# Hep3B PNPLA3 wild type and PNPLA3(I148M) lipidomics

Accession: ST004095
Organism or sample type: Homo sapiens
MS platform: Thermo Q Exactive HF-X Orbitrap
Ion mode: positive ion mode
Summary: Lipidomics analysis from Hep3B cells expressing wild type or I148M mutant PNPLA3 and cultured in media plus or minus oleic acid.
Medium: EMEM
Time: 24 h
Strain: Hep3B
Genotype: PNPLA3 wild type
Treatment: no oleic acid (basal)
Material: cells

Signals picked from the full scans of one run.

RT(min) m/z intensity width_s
17.73 672.6268 1.4e6 7
17.73 652.6737 1.0e6 6
17.73 660.6642 8.5e5 7
17.73 860.7346 5.9e5 7
17.73 1104.8207 5.3e5 8
17.75 650.6441 2.1e6 6
17.75 839.6675 5.2e5 7
17.76 638.6477 5.1e5 6
17.78 760.6921 6.1e5 104
17.78 577.5187 5.6e5 14
17.80 1030.8045 1.1e6 10
17.80 234.0972 6.3e5 102
17.83 1056.8202 8.4e5 10
17.89 656.6295 2.5e6 7
17.89 678.6872 2.3e6 5
17.89 1202.3345 1.2e6 6
17.89 884.7102 7.5e5 16
17.89 747.6771 7.1e5 65
17.90 1322.2642 5.0e6 4
17.90 688.6006 4.0e6 5
17.90 614.6236 3.2e6 5
17.90 1300.2822 3.1e6 3
17.90 383.3306 1.4e6 6
17.90 856.6776 1.3e6 7
17.90 264.2685 1.2e6 5
17.90 1306.2729 1.2e6 4
17.90 1284.2878 1.1e6 4
17.90 858.6932 7.7e5 34
17.90 854.6591 7.7e5 5
17.90 708.6981 5.9e5 4
17.90 779.7954 5.5e5 5
17.90 214.4369 5.2e5 8
17.90 723.7334 5.0e5 5
17.92 829.7163 5.5e6 16
17.92 822.7176 5.5e5 5
17.93 840.7285 1.2e6 5
17.93 211.1328 4.9e5 173
17.98 217.1046 7.1e5 75
18.00 735.5694 1.7e6 5
18.01 721.5811 6.0e5 7
18.01 757.6245 5.1e5 6
18.06 888.7647 7.4e5 5
18.06 893.7208 5.8e5 6
18.07 852.6449 6.8e5 6
18.07 867.7048 5.5e5 7
18.07 689.6424 4.9e5 7
18.09 698.6421 8.0e5 5
18.10 676.6605 1.1e6 6
18.10 658.6493 7.7e5 5
18.12 664.6621 1.4e6 6
18.12 995.9114 1.1e6 8
18.12 646.6506 9.6e5 7
18.16 1362.9441 1.7e6 10
18.18 622.6499 3.3e6 5
18.18 747.6672 5.6e5 9
18.18 644.6318 5.6e5 5
18.20 839.6654 5.0e6 6
18.20 817.6105 4.2e6 6
18.20 652.6603 1.5e6 6
18.20 833.5848 1.3e6 6
18.20 880.6766 8.5e5 6
18.20 671.5763 7.9e5 6
18.20 868.6788 7.6e5 6
18.20 706.6137 7.4e5 6
18.20 733.6245 6.1e5 9
18.20 854.6998 6.1e5 14
18.20 796.6978 5.3e5 6
18.21 1388.9600 6.3e6 9
18.21 711.5690 1.8e6 7
18.21 1371.9337 8.9e5 9
18.21 1393.9133 7.7e5 9
18.21 1488.9911 7.4e5 9
18.21 828.6824 5.7e5 28
18.23 1438.9750 1.8e6 11
18.24 1277.3545 8.1e5 5
18.24 1276.3532 6.1e5 5
18.29 681.5942 7.3e5 15
18.29 762.6602 6.6e5 10
18.29 654.5819 5.4e5 6
18.31 788.6760 1.3e6 12
18.31 938.7814 5.8e5 5
18.31 1515.0060 5.5e5 11
18.31 940.7935 5.0e5 11
18.34 664.6609 4.6e6 5
18.34 1464.9904 3.3e6 10
18.34 646.6500 3.2e6 5
18.34 1397.9489 1.5e6 10
18.34 1419.9268 9.9e5 9
18.34 648.6648 9.2e5 5
18.34 708.6975 6.5e5 5
18.35 467.4094 6.4e5 5
18.35 661.6118 4.9e5 6
18.37 712.6449 5.1e6 6
18.37 743.6158 2.9e6 8
18.37 696.6502 2.6e6 5
18.37 898.7247 2.4e6 25
18.37 717.6044 1.3e6 7
18.37 423.3829 1.0e6 5
18.37 727.6198 9.2e5 7
18.37 493.4251 7.3e5 8
18.37 759.5916 7.3e5 8
18.37 313.2736 6.7e5 8
18.37 495.4409 5.7e5 5
18.37 521.4565 5.3e5 8
18.38 722.6657 2.5e6 6
18.38 652.6602 1.5e6 5
18.40 769.6314 2.7e6 11
18.40 785.6070 7.8e5 19
18.40 890.7233 6.2e5 11
18.40 892.7944 5.7e5 25
18.41 866.7799 2.5e6 5
18.41 940.7386 1.7e6 5
18.41 871.7360 1.3e6 6
18.41 893.7937 9.6e5 6
18.41 1376.9592 8.1e5 11
18.41 577.5185 7.9e5 13
18.41 599.5035 5.0e5 20
18.43 1423.9635 1.5e6 10
18.43 840.7644 1.2e6 5
18.43 687.5709 1.2e6 7
18.43 1445.9426 1.1e6 9
18.43 549.4876 1.0e6 6
18.43 864.7637 7.0e5 12
18.43 709.5518 5.0e5 5
18.44 1491.0061 2.5e6 17
18.44 899.7290 1.5e6 26
18.44 966.7542 1.1e6 7
18.44 662.6811 9.4e5 5
18.44 1032.8199 7.2e5 9
18.44 551.5036 5.9e5 5
18.44 573.4874 5.6e5 19
18.46 369.3515 3.3e6 10
18.46 1058.8359 1.5e6 7
18.46 605.5495 5.2e5 8
18.49 1402.9754 1.9e6 9
18.49 750.7334 5.8e5 5
18.50 804.6826 2.1e6 23
18.50 830.6977 1.3e6 28
18.50 900.7318 5.2e5 26
18.52 814.6918 3.6e6 6
18.52 840.7075 3.1e6 8
18.52 887.6884 1.4e6 5
18.52 776.7485 1.1e6 6
18.52 903.6618 1.0e6 5
18.52 865.7090 6.4e5 7
18.52 819.6465 5.8e5 6
18.52 670.6335 5.8e5 8
18.53 1471.9573 8.0e5 8
18.53 909.7441 6.8e5 5
18.55 914.7809 1.0e6 6
18.55 1450.9829 9.2e5 9
18.55 1338.9439 5.2e5 12
18.56 1428.9899 2.3e6 9
18.56 383.3307 1.2e6 5
18.56 367.3357 8.5e5 19
18.56 1351.3735 6.7e5 4
18.56 888.7648 6.2e5 6
18.59 680.7029 2.0e6 4
18.59 866.7794 1.4e6 6
18.59 871.7358 6.6e5 6
18.61 1364.9594 2.6e6 12
18.61 658.6470 2.4e6 4
18.61 549.4874 8.2e5 7
18.61 1347.9324 5.4e5 10
18.62 848.7000 6.6e5 22
18.62 840.7628 6.1e5 4
18.64 872.7102 5.0e6 34
18.64 1395.9269 9.0e5 9
18.65 1373.9483 1.7e6 11
18.65 890.7795 5.8e5 17
18.65 802.6946 4.9e5 31
18.67 916.7390 2.2e6 5
18.68 846.6952 4.0e6 25
18.68 942.7541 2.6e6 6
18.68 1517.0213 1.6e6 9
18.68 1455.0055 1.6e6 9
18.68 700.6587 1.1e6 9
18.68 942.8082 8.2e5 28
18.68 947.7092 5.9e5 5
18.70 967.8192 1.6e6 20
18.70 874.7160 9.6e5 30
18.70 575.5033 8.0e5 20
18.70 687.5721 4.9e5 4
18.72 1399.9638 3.3e6 11
18.72 1421.9408 1.9e6 9
18.72 940.7961 5.0e5 9
18.74 752.6759 5.1e6 9
18.74 369.3513 4.8e6 11
18.74 678.6755 3.3e6 9
18.74 660.6650 2.4e6 8
18.74 726.6597 1.7e6 6
18.74 795.6469 1.6e6 28
18.74 941.8034 1.1e6 16
18.74 277.2160 1.0e6 7
18.74 757.6308 1.0e6 8
18.74 685.5544 7.3e5 9
18.74 731.6149 6.2e5 6
18.75 778.6914 5.4e6 17
18.75 871.6780 2.6e6 7
18.75 845.6621 2.5e6 6
18.75 663.5707 1.9e6 8
18.75 295.2265 1.1e6 9
18.75 828.7093 1.1e6 7
18.75 783.6458 1.0e6 18
18.75 887.6511 9.0e5 6
18.75 922.7223 8.9e5 20
18.75 547.4718 7.1e5 15
18.77 861.6363 8.3e5 6
18.77 916.7940 5.5e5 11
18.78 917.7967 5.1e5 7
18.78 709.6228 4.9e5 6
18.80 1493.0211 6.0e6 9
18.80 1447.9562 2.1e6 9
18.80 1519.0346 8.8e5 29
18.80 650.6814 6.2e5 4
18.80 1476.9943 5.5e5 15
18.80 891.7818 5.3e5 18
18.81 1425.9788 4.9e6 9
18.81 601.5183 1.0e6 16
18.81 764.7473 8.1e5 5
18.81 573.4872 8.0e5 15
18.81 776.7487 5.8e5 8
18.83 790.7600 1.2e6 5
18.84 894.8095 1.1e6 8
18.84 1426.3884 5.8e5 5
18.84 921.8247 5.2e5 8
18.86 854.7236 1.3e6 18
18.86 897.6937 1.3e6 12
18.86 858.6917 1.2e6 7
18.86 1378.9745 7.2e5 10
18.86 868.7941 6.9e5 6
18.86 599.5030 6.1e5 16
18.86 866.7781 5.5e5 6
18.87 968.7699 2.8e6 6
18.87 1404.9901 2.5e6 11
18.87 883.7324 8.8e5 13
18.87 923.7189 8.0e5 20
18.87 995.7859 7.4e5 6
18.87 973.7260 5.2e5 5
18.90 942.7547 5.6e6 5
18.90 804.7111 3.1e6 29
18.90 1473.9722 1.4e6 11
18.90 947.7098 8.7e5 4
18.90 689.5838 6.2e5 10
18.92 1451.9940 2.6e6 9
18.92 809.6620 5.6e5 17
18.92 488.4826 5.3e5 4
18.95 1481.0209 6.6e5 10
18.95 1434.0161 6.4e5 13
18.96 1431.0054 4.4e6 11
18.98 847.6771 3.0e6 7
18.98 650.6814 5.4e5 5
18.98 940.8822 5.3e5 6
18.99 821.6624 3.2e6 6
18.99 837.6370 1.1e6 5
18.99 863.6508 9.2e5 7
18.99 1413.9781 5.2e5 11
19.01 873.6914 2.1e6 5
19.01 896.7100 7.1e5 5
19.01 890.6718 5.3e5 4
19.01 907.7267 5.3e5 16
19.01 956.7703 5.0e5 5
19.01 730.6818 5.0e5 11
19.04 1495.0358 5.0e6 17
19.04 1439.9962 6.3e5 7
19.04 747.6742 5.3e5 7
19.05 367.3356 1.4e6 8
19.05 1520.0402 9.2e5 24
19.05 1376.9679 8.7e5 13
19.05 368.3389 6.4e5 4
19.05 601.4714 5.3e5 42
19.07 813.6367 4.5e6 12
19.07 1457.0205 3.9e6 9
19.07 822.7153 3.4e6 8
19.07 848.7332 3.2e6 12
19.07 1541.3659 2.4e6 6
19.07 1366.9747 1.8e6 10
19.07 1546.3177 1.7e6 6
19.07 808.7396 1.5e6 8
19.07 709.6237 1.2e6 5
19.07 1395.9995 8.4e5 12
19.07 878.8174 6.7e5 9
19.07 786.2245 6.3e5 9
19.07 904.8324 6.3e5 8
19.07 687.5688 5.9e5 8
19.07 1397.9458 5.5e5 14
19.07 790.6257 5.0e5 7
19.08 1392.9899 6.7e6 12
19.08 549.4875 6.2e6 7
19.08 369.3513 5.7e6 8
19.08 745.6250 5.2e6 4
19.08 787.6217 4.7e6 8
19.08 467.4092 3.7e6 6
19.08 682.6136 2.4e6 6
19.08 684.6113 1.9e6 141
19.08 1489.3341 1.5e6 4
19.08 1567.3807 1.3e6 9
19.08 1520.3045 1.2e6 6
19.08 214.4311 1.2e6 6
19.08 452.3941 1.1e6 20
19.08 1572.3365 1.0e6 8
19.08 723.5108 9.2e5 57
19.08 1495.2947 9.1e5 4
19.08 297.2421 9.1e5 7
19.08 279.2315 7.7e5 10
19.08 1593.3971 7.5e5 13
19.08 251.2368 5.3e5 4
19.08 790.5885 5.1e5 43
19.08 1563.2954 5.0e5 5
19.10 493.4248 5.8e6 6
19.10 547.4716 5.0e6 10
19.10 994.7851 4.0e6 5
19.10 523.4723 3.4e6 6
19.10 575.5030 3.3e6 14
19.10 945.7722 3.2e6 12
19.10 1402.9817 2.8e6 12
19.10 854.7225 2.3e6 6
19.10 1515.3496 2.2e6 6
19.10 520.5085 2.0e6 5
19.10 761.6041 1.8e6 4
19.10 725.6873 1.5e6 12
19.10 796.7042 1.0e6 5
19.10 1375.9636 9.3e5 13
19.10 782.7204 7.6e5 5
19.10 760.5248 7.3e5 7
19.10 799.2703 7.0e5 8
19.10 772.9329 6.9e5 7
19.10 703.5398 5.8e5 14
19.10 339.2891 5.0e5 17
19.11 1423.9560 1.5e6 12
19.11 750.6965 1.4e6 5
19.11 724.6818 1.3e6 6
19.11 741.6399 5.4e5 5
19.13 778.7633 3.4e6 4
19.13 906.7549 2.0e6 12
19.13 688.6234 1.7e6 11
19.13 789.6235 1.3e6 9
19.13 1594.3987 1.0e6 13
19.13 1483.0357 9.6e5 10
19.13 834.6132 5.2e5 29
19.14 804.7788 5.1e6 5
19.14 973.7260 8.1e5 4
19.14 860.7686 7.7e5 13
19.14 912.7641 5.1e5 11
19.16 944.7693 4.8e6 10
19.16 1401.9791 3.4e6 11
19.16 830.7245 3.1e6 20
19.16 1403.9849 1.5e6 12
19.16 796.7196 7.6e5 9
19.16 779.6945 4.9e5 5
19.17 1427.9939 5.8e6 11
19.17 839.6521 2.7e6 19
19.17 1449.9704 2.7e6 10
19.17 892.7386 2.0e6 4
19.17 874.7494 1.6e6 14
19.17 1521.0496 9.1e5 6
19.17 1484.0382 6.7e5 12
19.17 802.7644 6.3e5 12
19.17 942.8100 5.9e5 8
19.18 573.4870 1.3e6 13
19.18 518.4928 7.2e5 4
19.18 391.2836 6.0e5 104
19.20 519.4402 1.7e6 12
19.20 932.7697 1.2e6 13
19.20 916.6862 6.4e5 5
19.20 901.7139 5.9e5 6
19.20 1001.9042 5.7e5 35
19.21 873.6945 4.0e6 6
19.21 847.6769 2.3e6 5
19.21 889.6682 1.7e6 6
19.21 865.6612 7.8e5 6
19.21 863.6509 6.9e5 4
19.21 1479.0100 6.3e5 23
19.23 761.5869 8.2e5 30
19.24 601.5185 2.2e6 14
19.24 282.2790 9.5e5 215
19.24 330.2634 5.6e5 27
19.24 452.3211 5.2e5 8
19.27 1454.0096 4.8e6 10
19.27 754.6916 4.5e6 5
19.27 1475.9852 1.9e6 13
19.27 577.5184 1.5e6 5
19.27 724.6808 1.2e6 5
19.27 698.6656 1.2e6 4
19.29 901.6464 2.8e6 4
19.29 1250.1347 1.3e6 6
19.29 535.3777 1.1e6 4
19.29 603.4405 1.0e6 6
19.29 384.3255 1.0e6 30
19.29 467.3153 8.9e5 4
19.29 781.6129 8.7e5 5
19.29 1656.3938 8.1e5 4
19.29 713.5499 8.1e5 5
19.29 664.6961 7.7e5 5
19.29 577.4245 7.5e5 4
19.29 536.3814 6.8e5 4
19.29 591.4403 6.4e5 4
19.29 727.5657 6.1e5 4
19.29 441.2990 5.8e5 6
19.30 936.7418 2.3e6 4
